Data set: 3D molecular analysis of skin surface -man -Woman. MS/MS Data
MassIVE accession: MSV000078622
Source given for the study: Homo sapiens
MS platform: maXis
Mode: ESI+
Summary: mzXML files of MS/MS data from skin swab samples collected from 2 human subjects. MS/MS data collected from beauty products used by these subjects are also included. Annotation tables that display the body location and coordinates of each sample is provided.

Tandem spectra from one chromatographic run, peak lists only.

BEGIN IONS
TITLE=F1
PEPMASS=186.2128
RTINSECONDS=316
97.068 959
126.969 799
128.110 819
128.985 919
142.116 779
143.996 739
150.137 879
157.140 899
163.942 779
184.048 999
END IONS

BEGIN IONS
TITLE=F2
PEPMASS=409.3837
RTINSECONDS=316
175.896 806
214.241 709
220.991 644
262.194 612
265.163 612
306.220 838
331.189 757
347.105 612
366.687 999
385.258 709
END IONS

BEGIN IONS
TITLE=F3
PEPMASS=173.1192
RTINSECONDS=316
90.978 727
103.867 109
132.011 854
150.015 436
154.978 672
158.115 763
164.059 745
171.111 999
173.118 545
END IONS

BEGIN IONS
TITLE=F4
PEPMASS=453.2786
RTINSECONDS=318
138.963 861
199.129 655
239.125 810
254.182 999
274.985 792
292.145 827
412.010 637
415.263 706
429.118 810
451.263 620
END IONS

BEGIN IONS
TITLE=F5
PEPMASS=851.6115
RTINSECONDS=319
291.193 96
411.279 87
437.190 999
437.243 246
438.194 390
439.200 98
462.990 89
503.202 94
608.171 87
678.775 87
END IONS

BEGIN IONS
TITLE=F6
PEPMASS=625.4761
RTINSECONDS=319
125.094 859
209.054 788
227.130 999
245.166 824
310.240 999
333.235 946
476.514 788
497.310 824
585.792 824
623.358 876
END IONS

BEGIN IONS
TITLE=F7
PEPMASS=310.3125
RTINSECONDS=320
142.936 796
209.973 643
217.096 830
237.108 999
244.901 643
255.129 813
256.937 694
306.665 728
308.232 728
308.263 830
END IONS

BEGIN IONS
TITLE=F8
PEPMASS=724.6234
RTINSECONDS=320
121.064 449
143.086 391
331.193 492
331.240 340
437.135 362
437.199 999
550.687 326
718.733 456
721.376 326
721.440 485
END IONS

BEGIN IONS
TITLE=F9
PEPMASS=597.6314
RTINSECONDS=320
205.043 403
252.868 403
293.094 344
310.235 999
311.240 386
405.938 420
491.321 353
516.763 361
562.454 386
595.339 336
END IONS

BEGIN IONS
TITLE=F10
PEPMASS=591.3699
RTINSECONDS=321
157.071 412
177.094 389
191.108 541
203.104 412
247.059 999
406.721 389
490.699 435
551.112 381
571.452 450
588.365 381
END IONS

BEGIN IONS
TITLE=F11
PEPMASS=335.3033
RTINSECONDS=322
100.046 763
178.006 763
213.790 890
271.136 944
272.155 854
285.793 890
288.001 708
290.149 999
319.782 763
330.864 799
END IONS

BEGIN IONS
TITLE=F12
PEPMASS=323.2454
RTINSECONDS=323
111.080 300
121.066 356
161.058 363
174.036 349
176.089 321
190.100 363
195.051 328
263.190 363
321.146 377
321.203 999
END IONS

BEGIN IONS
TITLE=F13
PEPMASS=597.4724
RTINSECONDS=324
221.137 454
331.197 484
352.901 434
429.283 504
453.234 525
484.242 444
536.847 535
550.864 394
573.889 454
595.322 999
END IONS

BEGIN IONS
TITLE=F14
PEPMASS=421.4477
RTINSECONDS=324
122.058 189
190.962 177
225.170 185
234.115 177
318.280 999
319.279 299
345.088 189
361.252 228
364.158 193
419.152 185
END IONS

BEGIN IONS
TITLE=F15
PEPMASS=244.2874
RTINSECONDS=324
102.862 295
110.104 333
160.955 316
171.025 262
171.119 284
183.174 524
209.045 267
226.212 257
227.199 999
242.287 387
END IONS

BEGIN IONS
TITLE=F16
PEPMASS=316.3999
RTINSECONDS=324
106.087 929
107.096 806
129.843 719
137.055 894
154.006 719
241.986 999
251.159 701
257.237 753
261.106 946
314.351 859
END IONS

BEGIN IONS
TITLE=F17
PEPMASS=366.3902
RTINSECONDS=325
115.080 917
123.043 737
207.105 589
259.094 688
292.904 688
323.207 557
347.213 655
348.245 999
349.136 589
364.166 671
END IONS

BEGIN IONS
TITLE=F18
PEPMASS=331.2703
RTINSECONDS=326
98.984 446
129.020 349
205.026 398
239.126 543
240.201 659
262.088 349
276.198 466
280.100 398
289.143 999
329.187 359
END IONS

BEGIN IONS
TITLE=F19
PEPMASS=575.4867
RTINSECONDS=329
171.108 471
240.231 505
258.019 561
292.199 561
319.185 505
335.144 494
448.317 629
485.078 494
528.256 561
555.310 999
END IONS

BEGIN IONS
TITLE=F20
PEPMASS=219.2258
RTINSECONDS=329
133.961 170
140.016 155
187.075 155
217.070 190
217.105 999
217.196 255
END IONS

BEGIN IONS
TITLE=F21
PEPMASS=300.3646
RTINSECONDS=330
203.206 31
211.200 42
252.268 230
253.270 35
258.249 47
264.269 49
265.263 45
282.279 999
283.281 241
284.285 31
END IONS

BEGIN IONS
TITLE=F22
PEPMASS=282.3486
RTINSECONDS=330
116.058 999
123.118 606
124.832 560
215.194 575
219.828 696
230.032 591
236.961 621
241.151 651
252.298 757
264.265 969
END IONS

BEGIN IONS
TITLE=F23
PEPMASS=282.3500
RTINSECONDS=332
83.096 710
107.084 888
166.982 777
215.881 777
222.936 799
228.216 932
229.098 999
252.261 910
252.314 888
280.220 733
END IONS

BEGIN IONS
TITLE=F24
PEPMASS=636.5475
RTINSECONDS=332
147.112 137
321.128 134
322.206 137
323.164 140
337.104 999
338.106 222
359.028 174
367.080 146
583.351 131
617.327 177
END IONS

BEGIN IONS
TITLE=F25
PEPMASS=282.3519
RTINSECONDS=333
95.069 507
109.100 761
139.106 682
148.991 714
167.065 539
171.142 999
175.145 888
236.163 571
244.120 666
261.119 856
END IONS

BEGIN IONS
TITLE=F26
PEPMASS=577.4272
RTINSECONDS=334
131.128 144
142.939 141
165.075 127
236.059 135
256.924 124
311.127 999
312.132 201
313.127 171
441.100 121
570.814 149
END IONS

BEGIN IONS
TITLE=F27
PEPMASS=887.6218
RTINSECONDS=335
142.938 999
149.025 512
243.179 756
311.125 769
311.149 794
357.247 551
373.212 640
529.359 743
601.256 525
883.475 602
END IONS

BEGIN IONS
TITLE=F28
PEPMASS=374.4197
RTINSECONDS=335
90.029 125
101.058 111
173.829 127
182.136 107
193.191 109
255.231 999
256.238 103
291.193 109
315.357 105
372.306 111
END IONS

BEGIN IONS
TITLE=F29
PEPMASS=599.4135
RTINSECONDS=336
142.946 404
155.114 365
311.118 999
312.136 420
335.075 365
411.243 373
431.072 349
507.376 325
583.322 325
589.152 357
END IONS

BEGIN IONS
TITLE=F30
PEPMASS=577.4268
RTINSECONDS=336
125.008 102
142.936 187
311.124 999
312.127 200
329.134 130
337.122 142
352.158 145
477.235 132
575.277 112
575.334 122
END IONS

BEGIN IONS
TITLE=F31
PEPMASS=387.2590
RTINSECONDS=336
121.970 439
136.923 999
173.116 560
191.108 775
237.148 514
305.108 635
341.131 700
348.167 625
359.136 607
376.197 486
END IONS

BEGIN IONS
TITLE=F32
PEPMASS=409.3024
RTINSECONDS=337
96.940 866
107.088 633
183.975 883
190.097 699
247.195 999
263.113 649
338.325 699
352.206 699
407.204 866
407.238 716
END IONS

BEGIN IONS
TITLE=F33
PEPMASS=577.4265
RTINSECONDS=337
111.077 142
264.891 160
311.124 999
311.154 173
312.126 153
314.150 173
495.121 139
536.202 142
540.148 146
575.220 146
END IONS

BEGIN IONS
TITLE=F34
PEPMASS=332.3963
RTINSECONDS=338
135.002 722
174.787 888
184.096 666
192.122 999
195.034 758
225.080 647
264.898 647
303.122 906
314.315 999
330.294 814
END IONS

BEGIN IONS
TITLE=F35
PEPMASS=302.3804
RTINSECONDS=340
188.220 331
206.055 392
219.993 351
242.067 324
249.251 304
266.280 689
273.154 317
284.296 999
285.247 304
300.323 385
END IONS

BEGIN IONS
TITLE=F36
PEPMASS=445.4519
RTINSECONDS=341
115.859 584
176.031 677
229.161 799
331.320 999
341.023 661
343.283 630
359.031 769
404.148 784
405.389 630
419.719 692
END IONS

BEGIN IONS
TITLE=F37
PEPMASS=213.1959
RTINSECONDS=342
116.994 817
158.989 708
184.096 763
192.994 690
195.120 999
195.173 582
197.188 854
206.982 291
207.022 926
211.166 945
END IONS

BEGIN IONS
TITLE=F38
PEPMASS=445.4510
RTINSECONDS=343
251.165 999
255.997 792
308.868 848
362.107 867
363.137 754
382.203 773
384.845 905
398.472 811
437.281 773
443.237 961
END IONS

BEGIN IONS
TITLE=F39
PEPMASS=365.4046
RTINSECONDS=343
147.083 999
153.020 864
223.123 694
235.081 728
248.263 813
272.119 711
323.250 694
354.080 915
363.164 796
363.208 746
END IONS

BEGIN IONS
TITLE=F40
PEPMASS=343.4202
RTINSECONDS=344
238.117 333
274.923 333
282.277 999
283.195 320
283.989 444
307.024 320
312.195 320
326.305 483
341.170 327
341.284 516
END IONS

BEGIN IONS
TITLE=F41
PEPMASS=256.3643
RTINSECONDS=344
137.135 999
138.010 861
179.989 827
203.172 637
211.116 689
220.179 861
221.193 758
236.759 689
239.149 948
250.188 844
END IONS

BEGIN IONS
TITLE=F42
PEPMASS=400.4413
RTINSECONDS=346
154.931 869
154.976 666
246.151 925
281.248 851
291.295 999
299.199 869
309.277 999
366.653 980
396.255 629
398.349 888
END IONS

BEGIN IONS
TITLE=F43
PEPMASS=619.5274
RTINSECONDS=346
75.004 816
189.086 959
251.175 775
312.899 877
325.141 775
365.302 775
403.169 897
492.455 938
556.759 999
617.366 816
END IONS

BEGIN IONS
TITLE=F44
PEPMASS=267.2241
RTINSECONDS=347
108.087 999
113.888 420
118.073 492
186.002 680
210.752 318
220.959 217
227.985 405
236.974 680
249.267 753
265.180 449
END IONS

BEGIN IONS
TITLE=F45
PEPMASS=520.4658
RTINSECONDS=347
125.001 511
179.101 535
184.069 999
223.091 547
260.043 595
311.226 643
315.011 595
369.260 547
461.972 571
517.285 643
END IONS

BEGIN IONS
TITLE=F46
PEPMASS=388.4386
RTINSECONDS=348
235.063 771
245.135 648
269.247 876
270.258 894
277.025 701
342.167 754
351.132 771
357.702 999
371.224 648
377.221 666
END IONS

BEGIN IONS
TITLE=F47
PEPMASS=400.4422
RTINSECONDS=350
159.127 436
184.812 518
187.928 472
221.222 491
281.248 999
282.279 681
308.141 445
357.209 500
358.165 445
398.328 572
END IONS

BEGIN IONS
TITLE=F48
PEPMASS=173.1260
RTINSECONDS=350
113.958 476
115.057 999
130.125 353
132.003 599
136.960 476
144.099 92
147.016 553
157.073 584
171.067 523
END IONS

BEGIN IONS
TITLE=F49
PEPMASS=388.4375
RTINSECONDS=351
157.101 184
165.216 203
179.920 254
256.223 217
263.814 170
269.250 999
270.245 207
287.026 311
296.302 174
361.971 188
END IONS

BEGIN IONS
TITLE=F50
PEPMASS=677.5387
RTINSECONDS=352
243.940 905
287.960 773
364.162 868
381.900 754
389.041 999
449.299 924
470.375 980
478.345 980
515.336 792
659.471 811
END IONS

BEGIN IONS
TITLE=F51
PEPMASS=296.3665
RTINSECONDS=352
109.098 714
121.108 698
135.115 729
136.955 999
155.184 792
171.995 650
189.056 888
239.227 682
255.746 650
256.010 650
END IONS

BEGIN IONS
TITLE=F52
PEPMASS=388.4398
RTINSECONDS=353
122.106 566
207.039 650
237.240 458
255.231 518
269.244 999
270.250 482
291.282 445
334.104 445
338.676 590
348.044 638
END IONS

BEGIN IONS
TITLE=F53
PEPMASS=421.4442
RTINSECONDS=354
121.957 645
182.956 661
234.058 722
255.084 691
285.948 846
287.754 769
296.294 999
321.293 784
379.908 691
419.671 815
END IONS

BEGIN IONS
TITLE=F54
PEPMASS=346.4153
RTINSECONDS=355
177.007 799
233.097 781
241.099 999
255.227 636
280.303 854
289.018 836
300.150 818
304.971 708
344.117 672
344.183 745
END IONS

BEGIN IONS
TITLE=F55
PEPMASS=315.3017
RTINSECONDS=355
111.924 797
150.066 492
219.014 565
255.202 623
266.000 927
272.175 666
272.934 536
281.273 507
289.214 695
313.209 999
END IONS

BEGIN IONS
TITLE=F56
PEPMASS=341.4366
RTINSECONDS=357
135.006 841
136.051 753
151.077 964
184.077 999
194.013 964
226.120 876
232.074 823
240.231 788
257.004 736
322.227 771
END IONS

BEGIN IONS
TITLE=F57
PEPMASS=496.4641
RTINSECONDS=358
184.088 489
314.824 655
335.166 468
378.211 572
430.232 655
458.165 458
478.288 479
478.326 999
493.347 551
494.687 718
END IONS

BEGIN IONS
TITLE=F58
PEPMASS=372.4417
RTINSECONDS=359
195.220 422
227.124 536
253.215 999
254.210 515
334.165 463
336.324 412
354.345 453
355.147 412
362.213 422
370.326 546
END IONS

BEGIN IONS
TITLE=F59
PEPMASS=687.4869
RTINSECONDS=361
142.937 301
309.799 376
355.151 999
366.436 336
512.398 336
578.957 315
603.255 390
607.372 404
619.316 308
684.434 322
END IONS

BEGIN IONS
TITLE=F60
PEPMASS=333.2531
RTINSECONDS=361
186.907 295
248.110 233
253.211 999
262.088 233
272.132 278
286.183 312
289.163 233
315.276 238
331.070 244
331.193 272
END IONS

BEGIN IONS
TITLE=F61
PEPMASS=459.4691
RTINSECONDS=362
151.048 742
217.122 661
267.244 635
289.194 999
312.330 635
332.683 661
353.103 594
397.123 621
400.270 729
457.247 675
END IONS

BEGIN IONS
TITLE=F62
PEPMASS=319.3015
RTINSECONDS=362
81.065 428
175.145 357
188.857 767
247.245 999
276.704 785
301.209 714
317.130 660
317.160 553
317.204 678
317.285 749
END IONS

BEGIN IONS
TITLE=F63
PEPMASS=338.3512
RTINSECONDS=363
98.040 607
128.925 999
231.063 946
238.210 678
244.186 767
270.903 785
273.184 589
280.157 500
316.850 714
END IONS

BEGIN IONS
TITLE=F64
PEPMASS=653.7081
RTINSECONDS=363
212.129 298
263.162 292
270.242 260
310.037 304
338.263 999
339.263 425
341.134 292
357.702 265
415.268 298
527.118 276
END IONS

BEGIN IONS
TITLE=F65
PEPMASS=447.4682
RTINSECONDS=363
317.116 449
322.310 566
344.293 433
348.698 400
363.672 433
389.338 375
400.138 391
406.137 408
444.164 408
445.307 999
END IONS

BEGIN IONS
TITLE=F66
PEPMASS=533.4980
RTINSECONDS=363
237.115 914
251.159 694
282.965 779
334.213 745
363.176 999
389.339 812
399.303 711
471.986 829
478.109 728
495.338 745
END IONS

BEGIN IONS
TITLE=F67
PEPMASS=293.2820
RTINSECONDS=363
95.086 333
158.117 213
160.060 234
160.132 999
160.153 361
161.133 227
251.039 227
273.207 248
273.230 312
291.149 234
END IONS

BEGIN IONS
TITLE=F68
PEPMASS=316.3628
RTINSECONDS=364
106.061 393
106.084 999
122.100 417
163.980 330
168.947 433
183.134 322
225.101 315
250.135 322
255.235 598
281.177 385
END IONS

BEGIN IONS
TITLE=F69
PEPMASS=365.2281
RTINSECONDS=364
83.024 784
104.955 764
142.941 803
145.099 862
168.100 784
216.202 999
238.256 784
345.147 921
345.244 784
353.215 803
END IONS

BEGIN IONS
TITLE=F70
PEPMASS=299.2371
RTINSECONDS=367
90.963 602
137.137 653
169.121 564
173.155 602
199.056 615
213.110 512
239.279 538
257.249 999
258.249 448
282.274 564
END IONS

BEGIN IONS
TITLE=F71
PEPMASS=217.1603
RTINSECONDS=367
91.059 980
133.968 396
165.008 792
177.004 735
215.089 999
END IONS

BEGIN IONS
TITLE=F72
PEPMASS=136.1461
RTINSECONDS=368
98.095 762
120.081 660
121.093 660
122.104 728
134.077 626
134.118 999
134.134 982
136.146 356
END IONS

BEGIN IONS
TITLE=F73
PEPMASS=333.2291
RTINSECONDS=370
132.890 603
137.121 926
147.110 544
258.861 559
273.259 573
294.245 632
295.244 999
311.187 603
331.103 647
331.186 750
END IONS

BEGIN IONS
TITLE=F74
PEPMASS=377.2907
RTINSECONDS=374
86.116 197
110.134 186
252.204 215
261.103 158
266.139 179
297.240 999
298.242 281
333.144 229
339.291 169
375.125 179
END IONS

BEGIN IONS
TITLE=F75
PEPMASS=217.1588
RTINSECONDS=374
90.991 999
151.092 711
161.862 508
164.100 915
174.987 593
178.070 593
195.064 677
210.870 626
END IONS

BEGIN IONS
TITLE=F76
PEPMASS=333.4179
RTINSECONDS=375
119.087 845
120.085 730
199.061 768
200.766 999
215.256 865
241.269 710
250.220 807
284.177 999
290.159 768
331.223 845
END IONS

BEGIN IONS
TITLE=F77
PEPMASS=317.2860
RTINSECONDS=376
122.102 201
142.124 248
207.031 261
215.890 309
226.896 275
301.185 282
315.104 342
315.180 241
315.224 999
315.350 355
END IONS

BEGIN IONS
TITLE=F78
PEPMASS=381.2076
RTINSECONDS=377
139.003 599
154.083 999
211.130 719
255.892 759
289.248 719
314.990 719
339.159 639
341.167 599
343.132 919
359.212 759
END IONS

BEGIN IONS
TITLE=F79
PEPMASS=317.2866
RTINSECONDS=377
99.079 410
151.099 464
216.967 366
252.122 277
253.007 437
275.121 294
314.100 491
315.093 491
315.141 419
315.227 999
END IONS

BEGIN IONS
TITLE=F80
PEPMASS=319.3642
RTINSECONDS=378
133.087 335
136.088 363
151.095 999
239.110 233
252.043 240
255.781 322
279.235 376
317.122 178
317.204 171
317.328 376
END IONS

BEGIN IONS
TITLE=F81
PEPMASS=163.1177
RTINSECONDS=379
104.048 721
105.034 851
106.034 795
114.957 684
134.095 832
148.115 943
161.107 999
163.117 111
END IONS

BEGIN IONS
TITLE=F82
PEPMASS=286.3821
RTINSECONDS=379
117.095 759
198.887 851
215.045 722
219.925 906
230.226 833
245.091 777
268.302 851
280.233 666
284.299 999
284.338 888
END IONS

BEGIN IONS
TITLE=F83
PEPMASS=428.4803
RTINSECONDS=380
124.990 116
258.777 101
268.902 101
309.276 999
310.278 237
311.352 124
345.362 99
378.683 101
426.246 96
426.365 131
END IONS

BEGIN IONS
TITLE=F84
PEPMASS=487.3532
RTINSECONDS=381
140.176 686
142.940 999
225.143 523
248.925 581
351.199 569
419.165 651
421.809 523
442.189 662
455.227 744
481.199 662
END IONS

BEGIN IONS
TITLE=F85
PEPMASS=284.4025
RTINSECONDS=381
110.056 719
115.072 859
135.048 719
179.226 879
239.166 859
241.828 999
243.232 780
245.119 979
247.101 959
248.213 719
END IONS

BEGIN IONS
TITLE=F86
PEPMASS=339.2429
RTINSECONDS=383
142.936 999
167.845 184
270.841 200
279.268 225
293.364 210
321.200 261
324.335 190
325.939 241
337.113 184
339.244 287
END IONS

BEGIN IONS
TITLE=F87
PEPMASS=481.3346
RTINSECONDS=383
223.136 999
225.154 939
225.171 710
241.148 746
244.068 506
284.270 518
287.184 602
401.266 518
437.281 553
468.975 638
END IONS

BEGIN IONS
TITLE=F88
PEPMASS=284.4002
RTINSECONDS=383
113.123 649
124.988 771
193.160 981
203.090 736
205.093 999
221.098 859
241.167 841
241.906 946
265.254 877
268.247 631
END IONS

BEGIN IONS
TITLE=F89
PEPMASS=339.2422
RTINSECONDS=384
142.938 999
144.932 266
166.061 248
169.121 290
183.864 260
276.129 242
310.139 266
324.740 290
329.981 242
337.319 242
END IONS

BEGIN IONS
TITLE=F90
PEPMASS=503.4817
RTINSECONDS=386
128.054 802
257.246 737
279.075 835
312.252 999
313.267 819
333.220 786
374.163 737
406.071 835
429.304 868
440.411 770
END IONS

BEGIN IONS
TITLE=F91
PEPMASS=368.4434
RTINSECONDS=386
176.108 571
190.982 571
283.259 984
298.240 628
310.311 999
324.948 656
325.127 642
325.159 614
335.651 585
347.232 628
END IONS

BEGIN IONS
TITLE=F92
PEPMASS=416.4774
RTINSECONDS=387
126.101 218
135.002 205
253.140 218
278.943 201
297.280 999
298.283 376
381.266 209
386.247 188
414.231 265
414.259 201
END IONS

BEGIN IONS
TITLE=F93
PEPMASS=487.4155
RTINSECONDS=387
133.087 133
177.111 101
239.149 292
257.245 88
401.166 107
407.336 999
408.341 289
409.343 198
485.291 241
485.790 147
END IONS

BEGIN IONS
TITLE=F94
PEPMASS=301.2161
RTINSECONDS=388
117.933 895
125.095 999
177.804 978
199.146 895
233.170 958
240.226 874
250.236 916
253.020 832
259.018 937
281.047 770
END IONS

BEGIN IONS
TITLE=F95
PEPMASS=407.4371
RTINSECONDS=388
132.089 923
159.120 773
193.933 905
208.025 811
297.090 811
328.148 999
339.251 716
365.953 679
375.218 961
383.196 849
END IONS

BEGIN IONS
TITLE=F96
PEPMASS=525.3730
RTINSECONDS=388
225.152 999
227.205 495
265.141 635
269.189 467
375.245 690
376.989 504
411.986 616
469.194 467
520.284 513
523.320 765
END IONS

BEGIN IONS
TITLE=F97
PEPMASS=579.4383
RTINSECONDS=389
261.148 317
265.144 372
301.145 469
375.264 323
428.315 323
434.203 518
456.328 402
560.828 329
576.287 999
577.284 658
END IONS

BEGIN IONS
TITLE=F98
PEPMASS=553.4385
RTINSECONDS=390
350.100 65
452.367 144
473.343 999
473.782 66
474.351 383
475.350 75
484.741 66
519.340 108
551.350 82
551.425 73
END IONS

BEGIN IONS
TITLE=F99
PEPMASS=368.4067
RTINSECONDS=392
106.084 854
251.197 817
282.279 690
307.272 999
322.871 836
324.650 636
327.028 945
343.339 708
345.207 999
345.795 599
END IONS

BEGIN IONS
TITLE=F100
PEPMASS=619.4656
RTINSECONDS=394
133.083 392
221.137 661
285.158 438
309.195 430
327.143 430
331.182 469
515.358 438
516.356 376
539.407 999
539.460 392
END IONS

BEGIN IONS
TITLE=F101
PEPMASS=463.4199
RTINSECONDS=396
105.071 641
156.073 701
163.097 806
219.138 671
349.222 746
377.192 865
387.198 999
396.200 656
408.187 716
431.715 820
END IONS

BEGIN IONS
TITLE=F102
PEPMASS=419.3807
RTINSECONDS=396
155.072 864
193.924 881
218.997 745
227.199 593
275.256 999
298.161 711
334.162 779
380.762 898
384.194 745
417.306 796
END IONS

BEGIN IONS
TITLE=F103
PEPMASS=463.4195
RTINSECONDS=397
99.917 655
189.097 500
311.015 500
329.125 744
342.988 600
360.190 600
363.175 577
394.918 544
424.268 999
431.217 655
END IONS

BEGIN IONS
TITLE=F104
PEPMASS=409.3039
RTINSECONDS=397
147.117 347
215.086 298
275.117 305
283.085 319
285.164 340
309.277 298
349.179 319
358.221 326
358.722 305
407.324 999
END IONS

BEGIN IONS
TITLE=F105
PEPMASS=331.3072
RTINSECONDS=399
185.050 999
212.944 734
288.274 754
289.143 632
290.179 775
291.679 938
291.941 815
307.921 877
308.085 632
311.264 652
END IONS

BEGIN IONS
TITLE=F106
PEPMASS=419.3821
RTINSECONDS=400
135.002 379
308.333 371
326.190 387
376.892 403
383.001 314
416.377 354
416.406 346
417.050 330
417.237 314
417.380 999
END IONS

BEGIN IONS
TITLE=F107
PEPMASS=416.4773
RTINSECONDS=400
127.148 745
132.102 981
177.115 709
271.155 709
273.990 672
311.289 709
312.326 672
347.992 709
392.119 781
414.401 999
END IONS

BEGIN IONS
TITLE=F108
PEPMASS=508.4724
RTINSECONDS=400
215.089 944
383.188 851
406.247 888
407.246 925
411.046 981
417.257 999
420.792 833
447.062 851
465.980 851
486.209 888
END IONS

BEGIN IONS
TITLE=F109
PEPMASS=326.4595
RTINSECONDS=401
156.135 726
192.229 327
227.241 527
249.151 836
265.146 672
284.164 563
285.272 999
286.280 563
287.086 327
305.148 636
END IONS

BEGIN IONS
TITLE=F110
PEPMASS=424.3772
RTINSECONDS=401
155.144 655
247.011 753
285.776 672
328.151 573
333.166 704
339.171 934
356.991 590
381.126 622
400.234 655
413.279 999
END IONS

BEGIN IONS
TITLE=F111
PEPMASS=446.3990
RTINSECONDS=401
134.997 864
160.123 728
227.142 610
233.069 779
263.992 627
310.286 999
342.212 610
349.181 644
426.337 728
443.340 864
END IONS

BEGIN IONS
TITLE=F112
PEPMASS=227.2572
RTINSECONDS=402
97.066 362
114.957 460
115.964 398
139.106 380
149.133 371
153.121 407
186.950 389
191.179 999
193.196 407
209.186 513
END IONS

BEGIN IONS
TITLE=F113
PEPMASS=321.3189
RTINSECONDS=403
120.079 999
163.988 888
181.160 644
183.007 755
188.127 866
216.150 844
319.192 799
319.225 910
END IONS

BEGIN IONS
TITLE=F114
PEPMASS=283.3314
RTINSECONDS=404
98.984 999
143.143 814
148.983 870
149.132 906
177.065 777
223.198 925
231.156 943
245.225 759
247.248 759
265.247 980
END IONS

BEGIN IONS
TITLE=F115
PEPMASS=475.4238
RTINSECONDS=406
109.102 661
207.054 742
296.332 870
325.156 854
326.988 645
384.259 999
397.171 661
415.251 661
452.040 645
473.335 725
END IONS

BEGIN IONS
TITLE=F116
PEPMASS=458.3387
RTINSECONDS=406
149.132 788
171.137 979
193.157 922
250.034 999
259.165 711
283.262 730
333.231 769
433.171 826
437.006 749
441.301 884
END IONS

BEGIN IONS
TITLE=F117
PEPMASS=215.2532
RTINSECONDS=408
97.064 867
103.074 716
106.954 867
132.902 999
141.870 679
169.136 641
171.082 358
176.972 509
192.069 434
201.774 509
END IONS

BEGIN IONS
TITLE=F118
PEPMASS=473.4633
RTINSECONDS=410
83.887 802
108.027 741
161.121 772
191.012 741
202.172 817
408.439 741
409.244 757
425.220 787
441.259 772
470.789 999
END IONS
